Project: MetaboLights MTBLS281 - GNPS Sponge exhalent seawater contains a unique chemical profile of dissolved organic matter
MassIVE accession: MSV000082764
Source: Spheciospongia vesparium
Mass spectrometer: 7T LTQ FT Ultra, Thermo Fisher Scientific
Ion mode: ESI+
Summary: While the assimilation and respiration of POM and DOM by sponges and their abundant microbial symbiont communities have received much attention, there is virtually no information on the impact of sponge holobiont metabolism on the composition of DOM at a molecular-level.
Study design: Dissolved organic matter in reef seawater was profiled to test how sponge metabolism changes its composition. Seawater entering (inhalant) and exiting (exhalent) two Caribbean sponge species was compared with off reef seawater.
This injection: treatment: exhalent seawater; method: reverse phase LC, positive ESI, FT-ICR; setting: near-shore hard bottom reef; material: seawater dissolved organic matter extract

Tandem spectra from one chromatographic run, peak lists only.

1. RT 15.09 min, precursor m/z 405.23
387.0552 999
369.0982 181
387.9983 129
359.1466 121
262.0487 76
361.1792 53
360.1968 49
377.0733 46
345.2487 41

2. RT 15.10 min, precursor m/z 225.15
207.1032 999
165.0667 136
179.0533 113
197.0242 106
167.0511 95
189.1693 68
122.9669 54
182.9855 53

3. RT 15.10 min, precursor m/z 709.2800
691.1589 999
673.3120 193
665.2937 117
691.7484 84
619.1813 79
690.2750 77
633.3599 72
629.1799 71
609.3323 63
672.8009 58
647.2239 55
459.3516 53
627.0598 51
681.7339 47
677.1498 45
673.9068 44
407.4016 42

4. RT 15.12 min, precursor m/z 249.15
231.0885 999
203.1570 142
189.0931 102
193.1843 84
213.0963 73
221.1954 59
207.0073 49
175.0420 44

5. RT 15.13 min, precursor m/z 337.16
319.1019 999
301.1255 198
291.1213 147
309.0294 60
320.0145 59
277.0172 58
231.0770 46

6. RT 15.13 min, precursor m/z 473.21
455.1150 999
454.1991 207
437.0640 186
409.1629 146
427.1981 121
429.3560 90
428.2359 89
419.1422 84
456.1614 83
411.0594 76
436.1112 55
327.0639 48
399.4178 47
445.2844 47

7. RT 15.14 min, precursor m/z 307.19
289.0913 999
207.0350 242
271.0738 172
261.0699 153
249.1629 144
150.9816 97
233.1302 90
251.1195 80
189.1465 61
263.0473 59
279.1942 57
243.1130 48
247.1657 48

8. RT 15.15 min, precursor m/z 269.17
251.0839 999
233.0751 180
223.1273 144
153.0306 124
173.0865 123
201.1480 94
241.1937 71
191.0875 58
209.0364 54
219.2630 50
159.0765 44
252.0982 42

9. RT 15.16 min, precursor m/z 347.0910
330.0860 999
329.0535 857
288.1146 344
287.1022 294
331.0771 242
174.0274 228
302.1020 202
311.2286 193
303.1517 188
320.0413 161
301.0925 140
289.1525 115
319.1341 100
312.0570 86
315.9678 81
304.1738 74
175.0932 64
286.1340 62
285.0936 61
317.2263 61
293.2155 59
271.0606 55
269.2125 46
338.9651 46
189.0324 42
273.0355 42
290.9226 42
305.3564 41

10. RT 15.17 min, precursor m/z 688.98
670.1470 999
671.1156 682
653.2123 181
645.3366 138
652.6813 136
652.0244 95
616.9482 79
643.0668 65
644.2936 65
656.4876 60
635.4083 57
611.2722 57
679.2111 56
563.2853 51
564.3708 50
521.1079 47
451.1449 46
632.3910 46
473.2644 45
575.1859 44
503.7123 42
488.9699 41

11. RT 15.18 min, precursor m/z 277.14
259.0753 999
235.0512 141
231.0342 134
217.1418 97
241.0765 94
213.1959 81
249.0598 69
203.1557 52
138.0240 48
232.9671 43
189.0401 43
221.0184 40

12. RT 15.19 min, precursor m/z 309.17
291.1144 999
273.0858 185
263.0181 139
245.0529 96
249.0583 74
265.2022 60
207.2634 51
281.1606 45
292.1252 45

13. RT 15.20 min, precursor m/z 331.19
313.0842 999
285.0992 182
295.1385 128
271.1972 67
267.2567 67
231.1641 63
303.2780 62
313.8933 60
287.1159 54
257.2242 47
269.2481 41

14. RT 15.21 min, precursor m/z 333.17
315.0067 999
287.0571 186
297.1798 138
279.1848 69
269.1643 68
245.0483 60
289.0426 58
271.2757 47

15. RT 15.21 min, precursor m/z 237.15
219.0805 999
191.0981 204
177.0520 139
195.0168 96
179.0507 95
159.0808 81
181.0566 79
173.1186 71
162.9878 69
201.1604 67
209.1724 65
133.0429 52
219.9972 51
149.0452 50
153.1285 47

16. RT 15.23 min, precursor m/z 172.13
87.9109 999
130.0204 939
128.0646 72
154.0052 46

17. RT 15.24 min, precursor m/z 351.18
333.0765 999
315.0689 156
305.0540 110
291.0372 54
287.0829 51
323.2794 51
222.9277 42

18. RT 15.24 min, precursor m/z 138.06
95.9434 999
120.9219 768
120.0744 371
96.9804 226
109.9587 131
81.9020 61
117.0638 59

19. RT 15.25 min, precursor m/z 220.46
202.9909 999
201.9480 746
193.0331 286
175.1690 283
178.0484 235
191.9728 211
174.1942 209
179.1555 208
160.0643 118
176.9079 104
148.1909 99
204.0421 91
135.0151 82
149.1530 75
164.2084 73
161.1445 71
151.0888 64
136.1480 63
132.9554 61
158.8365 59
206.1588 59
164.9832 56
147.1485 52
189.1750 48
157.0907 48
146.1639 45
172.0437 40

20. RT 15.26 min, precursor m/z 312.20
294.0216 999
267.1553 374
295.2585 252
276.9475 217
252.1312 195
294.7547 146
266.1330 127
249.1108 100
276.0515 93
284.0982 89
186.1913 71
280.1049 63
268.2665 62
226.1035 53
264.9464 49
241.2552 42

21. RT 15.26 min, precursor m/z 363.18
344.9851 999
327.1318 205
317.1468 161
344.0970 93
303.0676 82
299.1619 79
319.1592 65
235.1250 54
334.9951 46

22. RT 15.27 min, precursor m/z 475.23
457.1271 999
439.2954 223
456.2509 198
429.1183 165
458.1768 120
410.6836 85
415.1323 69
447.3628 60
411.1940 50
431.2177 45
265.2087 43

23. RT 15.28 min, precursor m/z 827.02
809.2736 999
808.1373 632
783.1838 390
799.7032 293
790.5471 275
765.1351 257
808.6591 247
817.8264 186
698.1901 184
770.5429 177
468.3574 169
777.0956 154
755.1618 139
341.2633 131
699.0651 130
645.7986 119
496.0687 117
701.9012 117
769.0007 113
806.9496 112
703.2980 112
744.0999 109
773.2582 97
668.4087 96
568.0640 94
559.9847 85
361.1511 85
591.3304 81

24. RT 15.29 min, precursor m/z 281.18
263.0841 999
245.0858 126
235.0759 124
221.0703 74
253.2405 65
239.1659 60

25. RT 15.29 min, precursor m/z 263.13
245.1170 999
217.0533 149
235.0729 102
220.9679 90
227.0290 85
199.1367 75
203.1264 74
219.0349 56
246.0838 50
207.0938 50
175.0347 46
163.0511 42
201.1612 42

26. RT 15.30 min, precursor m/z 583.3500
565.1290 999
566.1614 243
547.2238 183
548.0246 132
305.1593 87
269.0832 86
455.2930 75
521.0534 68
539.3187 64
501.0354 52
484.2071 50
424.9796 48
518.4370 47
551.3344 46
470.9783 45
222.2315 41

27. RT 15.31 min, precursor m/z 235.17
216.9707 999
189.1323 232
175.0497 202
179.0515 193
207.1001 139
193.1362 122
177.2274 94
199.1229 86
191.0129 69
137.0070 56
161.0392 56
173.1546 51
147.1102 43

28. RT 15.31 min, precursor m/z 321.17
303.0613 999
275.2413 221
285.1975 169
257.1306 112
260.9845 63
277.0504 53
219.1951 49
289.2931 47
243.2027 44
321.1667 44
259.1552 43
293.0293 43

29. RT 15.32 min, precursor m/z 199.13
181.0115 999
156.9310 142
171.0919 126
163.0990 115
135.0031 103
97.1043 101
83.0038 77
182.1135 71
153.0959 65
143.1796 50
171.9925 43
184.1381 43

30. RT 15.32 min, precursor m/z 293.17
275.0812 999
219.1742 181
257.1220 148
247.0332 144
220.1598 104
233.1309 102
265.1360 74
251.1269 52
